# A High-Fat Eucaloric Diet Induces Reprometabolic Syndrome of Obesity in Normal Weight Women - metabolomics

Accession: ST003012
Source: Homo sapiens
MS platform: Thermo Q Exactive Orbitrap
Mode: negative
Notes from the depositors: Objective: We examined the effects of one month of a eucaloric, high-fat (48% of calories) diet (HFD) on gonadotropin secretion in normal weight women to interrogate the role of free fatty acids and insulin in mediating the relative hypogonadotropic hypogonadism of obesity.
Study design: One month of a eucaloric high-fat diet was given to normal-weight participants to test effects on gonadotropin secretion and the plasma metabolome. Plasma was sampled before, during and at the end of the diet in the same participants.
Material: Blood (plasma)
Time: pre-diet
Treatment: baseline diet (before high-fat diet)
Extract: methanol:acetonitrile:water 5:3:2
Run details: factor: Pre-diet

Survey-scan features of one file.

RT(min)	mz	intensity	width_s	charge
1.78	117.045	3.9e4	4	-
1.78	137.071	3.8e4	4	-
1.78	192.082	3.7e4	3	-
1.78	201.078	3.4e4	3	-
1.78	229.087	2.5e5	2	1
1.78	169.065	2.4e5	2	-
1.78	186.055	1.3e5	1	-
1.78	244.908	1.0e5	2	-
1.78	283.192	8.8e4	2	-
1.78	297.075	6.1e4	2	-
1.78	235.046	5.7e4	3	-
1.78	313.079	4.7e4	2	-
1.78	150.961	4.5e4	6	-
1.78	114.055	3.3e4	8	-
1.78	262.928	2.7e4	4	-
1.79	176.983	3.2e5	12	-
1.79	199.134	2.9e5	6	1
1.79	152.977	2.7e5	10	-
1.79	227.041	2.6e5	3	-
1.79	95.979	2.3e5	9	-
1.79	154.946	2.0e5	9	-
1.79	240.945	1.7e5	8	-
1.79	218.950	1.7e5	8	-
1.79	167.019	1.5e5	4	-
1.79	174.954	1.3e5	9	-
1.79	213.025	1.2e5	3	-
1.79	254.961	9.8e4	7	-
1.79	125.071	8.4e4	6	-
1.79	230.955	7.8e4	8	-
1.79	152.938	7.1e4	6	-
1.79	197.154	6.5e4	3	-
1.79	178.902	6.4e4	6	-
1.79	232.979	6.0e4	9	-
1.79	211.134	5.7e4	5	-
1.79	178.962	5.4e4	7	-
1.79	98.043	4.6e4	10	-
1.79	126.055	4.3e4	9	-
1.79	200.104	4.3e4	2	-
1.79	124.039	4.2e4	7	-
1.79	200.945	4.0e4	4	-
1.79	204.970	4.0e4	5	-
1.79	244.971	3.1e4	10	-
1.79	173.962	2.9e4	2	-
1.79	133.059	2.9e4	4	-
1.79	166.957	2.5e4	3	-
1.79	89.023	3.3e5	23	-
1.79	76.969	3.1e5	4	-
1.79	213.149	2.3e5	3	-
1.79	169.159	2.0e5	2	-
1.79	101.023	1.7e5	25	-
1.79	215.165	1.6e5	2	-
1.79	100.984	1.6e5	8	-
1.79	397.206	1.6e5	2	-
1.79	253.108	1.6e5	2	2
1.79	507.224	1.5e5	2	1
1.79	159.084	1.5e5	3	-
1.79	399.222	1.3e5	2	-
1.79	156.920	1.3e5	6	-
1.79	138.909	1.2e5	6	-
1.79	498.291	1.1e5	2	1
1.79	362.970	1.0e5	1	-
1.79	289.185	9.1e4	1	-
1.79	347.226	6.8e4	2	-
1.79	148.039	6.4e4	2	-
1.79	294.620	5.5e4	1	-
1.79	249.153	5.4e4	1	-
1.79	255.073	3.8e4	2	-
1.79	123.979	3.7e4	10	-
1.79	269.176	3.6e4	3	-
1.79	228.932	3.5e4	4	-
1.79	87.027	3.2e4	6	-
1.79	108.995	2.8e4	3	-
1.79	161.893	2.8e4	2	-
1.80	282.208	1.4e5	2	-
1.80	183.175	1.2e5	4	-
1.80	269.132	1.0e5	1	-
1.80	156.997	5.8e4	15	-
1.80	156.004	4.2e4	10	-
1.81	116.923	7.7e4	5	-
1.81	211.170	4.8e4	3	-
1.81	125.060	2.6e4	2	-
1.81	448.308	3.2e5	2	1
1.81	447.135	1.9e5	2	-
1.81	227.165	1.8e5	3	-
1.81	229.181	1.3e5	2	-
1.81	303.200	7.1e4	1	-
1.81	219.088	5.5e4	4	-
1.81	193.090	5.4e4	4	-
1.82	157.068	3.5e5	5	-
1.82	235.101	2.2e5	4	-
1.82	72.008	2.1e5	37	-
1.82	481.281	1.9e5	2	1
1.82	412.967	1.7e5	1	-
1.82	241.181	1.3e5	4	-
1.82	161.063	1.3e5	5	-
1.82	241.057	1.3e5	3	-
1.82	221.085	1.2e5	4	-
1.82	96.976	1.1e5	5	-
1.82	197.191	1.1e5	3	-
1.82	206.897	9.6e4	6	-
1.82	217.062	7.7e4	2	-
1.82	348.001	6.7e4	7	-
1.82	158.118	5.0e4	2	-
1.82	225.186	4.9e4	2	-
1.82	145.032	4.6e4	5	-
1.82	174.961	3.2e4	2	-
1.82	143.070	1.2e5	28	-
1.82	187.051	8.5e4	1	-
1.82	167.107	6.8e4	2	-
1.82	287.063	6.0e4	2	-
1.82	142.982	5.0e4	9	-
1.83	87.007	2.8e5	20	-
1.83	115.039	2.6e5	27	-
1.83	237.116	1.6e5	5	-
1.83	277.034	1.0e5	4	-
1.83	177.078	1.0e5	6	-
1.83	243.197	1.0e5	3	-
1.83	113.059	9.7e4	19	-
1.83	173.082	7.9e4	5	-
1.83	81.044	7.9e4	9	-
1.83	115.006	7.8e4	23	-
1.83	624.315	6.9e4	2	-
1.83	172.062	6.4e4	6	-
1.83	190.073	6.1e4	6	-
1.83	198.078	6.1e4	4	-
1.83	391.027	6.0e4	3	-
1.83	313.239	5.3e4	4	-
1.83	180.077	5.2e4	6	-
1.83	162.055	4.2e4	3	-
1.83	160.935	3.3e4	4	-
1.83	223.101	3.2e5	4	-
1.83	177.095	2.8e5	3	-
1.83	91.002	2.4e5	14	-
1.83	101.059	2.3e5	28	-
1.83	434.991	1.6e5	3	-
1.83	365.057	1.3e5	3	-
1.83	85.028	9.1e4	28	-
1.83	134.071	8.1e4	6	-
1.83	190.050	7.6e4	2	-
1.83	211.206	7.5e4	2	-
1.83	225.222	7.3e4	3	-
1.83	269.628	6.9e4	2	-
1.83	103.039	6.8e4	35	-
1.83	141.985	6.8e4	7	-
1.83	168.077	5.1e4	7	-
1.83	158.071	4.7e4	5	-
1.83	108.005	4.5e4	3	-
1.83	219.106	3.9e4	2	-
1.84	135.970	3.2e5	14	-
1.84	93.000	1.8e5	7	-
1.84	116.923	1.5e5	5	-
1.84	118.917	1.4e5	6	-
1.84	329.234	1.2e5	3	-
1.84	134.957	1.0e5	2	-
1.84	255.196	8.5e4	5	-
1.84	172.040	7.4e4	4	-
1.84	378.242	7.0e4	9	-
1.84	149.060	5.7e4	4	-
1.84	317.216	5.2e4	2	-
1.84	163.079	1.7e5	4	-
1.84	329.047	1.6e5	6	-
1.84	291.109	9.6e4	2	-
1.84	268.072	8.4e4	4	-
1.84	105.018	8.2e4	31	-
1.84	257.212	6.9e4	3	-
1.84	215.010	6.1e4	7	-
1.84	187.097	3.8e4	4	-
1.85	353.032	2.3e5	4	-
1.85	195.905	2.0e5	7	-
1.85	383.007	1.7e5	4	-
1.85	423.028	1.4e5	2	-
1.85	184.915	1.4e5	10	-
1.85	380.051	1.3e5	4	-
1.85	416.981	8.9e4	2	-
1.85	355.029	8.8e4	4	-
1.85	337.055	8.3e4	5	-
1.85	263.132	6.4e4	5	-
1.85	256.847	6.0e4	5	-
1.86	321.027	4.1e5	4	1
1.86	381.048	4.0e5	4	1
1.86	302.099	3.1e5	4	-
1.86	375.053	2.7e5	5	-
1.86	343.140	2.0e5	2	-
1.86	436.989	1.9e5	3	1
1.86	323.039	1.8e5	6	-
1.86	504.110	1.7e5	3	-
1.86	185.154	1.7e5	8	-
1.86	357.156	1.5e5	2	-
1.86	209.085	1.4e5	4	-
1.86	435.020	1.3e5	4	-
1.86	216.853	1.3e5	9	-
1.86	162.019	1.2e5	5	-
1.86	114.935	1.1e5	14	-
1.86	445.009	1.0e5	2	-
1.86	482.262	1.0e5	3	-
1.86	263.056	9.7e4	5	-
1.86	505.107	9.5e4	3	-
1.86	378.996	9.2e4	5	-
1.86	389.015	8.9e4	4	-
1.86	262.059	8.8e4	5	-
1.86	522.120	8.6e4	3	-
1.86	343.995	8.1e4	12	-
1.86	563.075	7.0e4	3	-
1.86	74.989	6.5e4	12	-
1.86	122.974	6.5e4	12	-
1.86	141.055	6.2e4	7	-
1.86	449.036	6.1e4	3	-
1.86	131.070	5.8e4	8	-
1.86	343.063	5.3e4	3	-
1.86	431.048	4.7e4	3	-
1.86	92.973	4.6e4	8	-
1.86	361.008	4.4e4	3	-
1.86	189.066	3.9e4	2	-
1.86	242.079	3.4e5	5	-
1.86	288.084	3.1e5	4	-
1.86	128.034	2.5e5	22	-
1.86	194.988	1.7e5	6	-
1.86	271.229	1.6e5	8	-
1.86	127.039	1.1e5	16	-
1.86	135.044	1.1e5	7	-
1.86	196.901	7.5e4	9	-
1.86	99.044	6.8e4	19	-
1.87	359.011	4.1e5	3	-
1.87	174.055	9.6e4	6	-
1.87	198.931	6.1e4	7	-
1.87	99.007	4.8e4	16	-
1.87	215.165	2.3e5	4	-
1.87	222.066	2.1e5	4	-
1.87	537.238	1.9e5	2	-
1.87	175.062	1.6e5	4	-
1.87	149.046	1.5e5	4	-
1.87	322.083	1.0e5	4	-
1.87	282.084	8.3e4	3	-
1.87	571.096	7.8e4	3	-
1.87	289.077	6.7e4	3	-
1.87	303.100	6.6e4	2	-
1.87	203.056	6.5e4	3	-
1.87	595.495	6.0e4	10	-
1.88	425.131	3.1e5	3	-
1.88	157.051	3.0e5	2	-
1.88	152.967	2.9e5	4	-
1.88	367.087	2.5e5	4	-
1.88	357.014	2.4e5	5	1
1.88	131.035	2.3e5	1	-
1.88	505.233	2.2e5	2	-
1.88	353.071	2.2e5	4	-
1.88	521.119	2.0e5	3	-
1.88	182.988	2.0e5	5	-
1.88	243.071	1.8e5	4	-
1.88	71.271	1.7e5	4	-
1.88	147.027	1.5e5	4	-
1.88	74.775	1.4e5	4	-
1.88	269.212	1.2e5	8	-
1.88	517.269	1.1e5	2	-
1.88	142.050	1.1e5	6	-
1.88	734.411	1.0e5	4	-
1.88	209.004	1.0e5	8	-
1.88	389.069	9.6e4	6	-
1.88	315.182	9.2e4	5	-
1.88	172.062	8.6e4	3	-
1.88	156.000	8.5e4	21	-
1.88	65.141	7.8e4	4	-
1.88	113.023	7.2e4	24	-
1.88	389.237	6.6e4	8	-
1.88	309.153	6.4e4	2	-
1.88	66.643	6.3e4	3	-
1.88	383.061	6.2e4	5	-
1.88	281.089	3.6e5	4	-
1.88	276.054	3.3e5	4	1
1.88	780.417	2.1e5	4	1
1.88	134.957	2.1e5	3	-
1.88	76.967	2.0e5	4	-
1.88	381.103	1.4e5	4	-
1.88	219.041	1.4e5	2	-
1.88	100.003	1.2e5	24	-
1.88	324.094	1.1e5	4	-
1.88	223.046	9.9e4	4	-
1.88	303.073	9.7e4	4	-
1.88	279.049	9.5e4	3	-
1.88	369.045	9.3e4	3	-
1.88	489.147	8.8e4	3	-
1.88	243.078	8.7e4	3	-
1.88	111.044	8.4e4	6	-
1.88	289.084	8.1e4	4	-
1.88	595.289	8.0e4	2	-
1.88	169.086	8.0e4	16	-
1.88	249.116	7.7e4	5	-
1.88	383.193	7.0e4	2	-
1.88	375.043	6.4e4	4	-
1.88	303.092	6.1e4	3	-
1.88	157.061	5.8e4	18	-
1.88	108.044	5.3e4	10	-
1.89	305.161	6.2e4	7	-
1.89	137.023	5.8e4	5	-
1.89	279.164	3.3e5	3	-
1.89	551.254	3.2e5	2	1
1.89	129.055	2.8e5	26	-
1.89	73.028	2.6e5	39	-
1.89	619.290	2.2e5	2	-
1.89	71.012	2.1e5	23	-
1.89	321.174	2.0e5	2	-
1.89	480.310	1.6e5	6	-
1.89	128.003	1.4e5	16	-
1.89	794.433	1.4e5	3	-
1.89	409.236	9.8e4	6	-
1.89	127.075	7.3e4	19	-
1.89	131.070	6.0e4	11	-
1.89	650.367	5.2e4	6	-
1.89	187.097	4.6e4	2	-
1.90	243.160	2.4e5	5	-
1.90	211.046	2.0e5	2	-
1.90	118.931	1.9e5	13	-
1.90	87.044	1.9e5	29	-
1.90	166.040	1.4e5	2	-
1.90	135.894	1.2e5	8	-
1.90	132.922	8.9e4	8	-
1.90	104.024	8.6e4	5	-
1.90	132.899	6.7e4	7	-
1.90	218.963	6.4e4	7	-
1.90	136.990	5.7e4	21	-
1.90	92.727	5.7e4	2	-
1.90	304.071	5.6e4	1	-
1.90	291.200	3.6e5	3	1
1.90	241.039	1.1e5	3	-
1.90	215.010	9.7e4	6	-
1.90	183.012	8.7e4	5	-
1.90	167.037	7.8e4	1	-
1.90	138.909	6.3e4	9	-
1.90	213.055	4.7e4	1	-
1.90	531.285	4.6e4	1	-
1.90	122.023	4.4e4	3	-
1.90	524.300	4.4e4	5	-
1.91	136.890	3.1e5	8	-
1.91	435.203	2.7e5	1	-
1.91	421.188	2.5e5	2	-
1.91	134.024	1.9e5	4	-
1.91	299.260	9.3e4	10	-
1.91	379.156	8.1e4	2	-
1.91	624.315	7.4e4	4	-
1.91	530.302	6.6e4	7	-
1.91	206.898	6.1e4	9	-
1.91	584.358	6.1e4	6	-
1.91	261.026	6.0e4	3	-
1.91	183.077	4.6e4	1	-
1.91	353.201	3.2e5	2	-
1.91	608.319	2.5e5	7	1
1.91	452.279	1.7e5	5	-
1.91	107.037	8.2e4	6	-
1.91	240.946	8.2e4	7	-
1.91	160.051	7.0e4	2	-
1.91	112.050	5.9e4	2	-
1.92	172.040	2.0e5	3	-
1.92	223.028	1.3e5	3	-
1.93	138.019	3.3e5	5	-
1.93	421.226	2.1e5	3	-
1.93	313.115	1.9e5	5	-
1.93	169.065	1.4e5	3	-
1.93	397.227	1.4e5	2	-
1.93	323.190	1.2e5	2	-
1.93	136.039	1.0e5	3	-
1.93	305.033	8.8e4	5	-
1.93	291.145	4.6e4	3	-
1.93	232.925	4.3e4	3	-
1.93	100.932	4.0e5	10	-
1.93	165.091	2.9e5	5	-
1.93	144.922	2.2e5	11	-
1.93	229.087	2.1e5	3	-
1.93	253.093	1.9e5	5	-
1.93	156.066	1.5e5	4	-
1.93	255.160	6.3e4	10	-
1.93	156.920	6.2e4	8	-
1.93	441.253	6.0e4	1	-
1.93	393.172	5.5e4	2	-
1.93	157.068	5.4e4	4	-
1.93	158.037	5.4e4	2	-
1.93	101.932	4.3e4	3	-
1.93	102.018	3.8e4	2	-
1.94	556.326	4.0e5	6	1
1.94	162.099	2.3e5	6	-
1.94	305.216	1.8e5	2	-
1.94	201.149	1.8e5	5	-
1.94	622.335	1.5e5	8	-
1.94	115.919	1.5e5	22	-
1.94	720.897	1.1e5	1	2
1.94	151.039	1.0e5	3	-
1.94	166.993	8.0e4	7	-
1.94	837.540	7.6e4	10	-
1.94	229.181	7.4e4	3	-
1.94	149.060	5.0e4	8	-
1.94	251.113	4.9e4	3	-
1.94	256.192	4.1e4	1	-
1.94	208.105	2.4e5	7	-
1.94	786.530	2.0e5	8	-
1.94	583.382	1.5e5	15	-
1.94	500.279	1.4e5	11	-
1.94	612.262	1.2e5	8	-
1.94	636.351	1.1e5	8	-
1.94	183.102	8.9e4	12	-
1.94	367.216	7.5e4	2	-
1.94	329.197	6.4e4	3	-
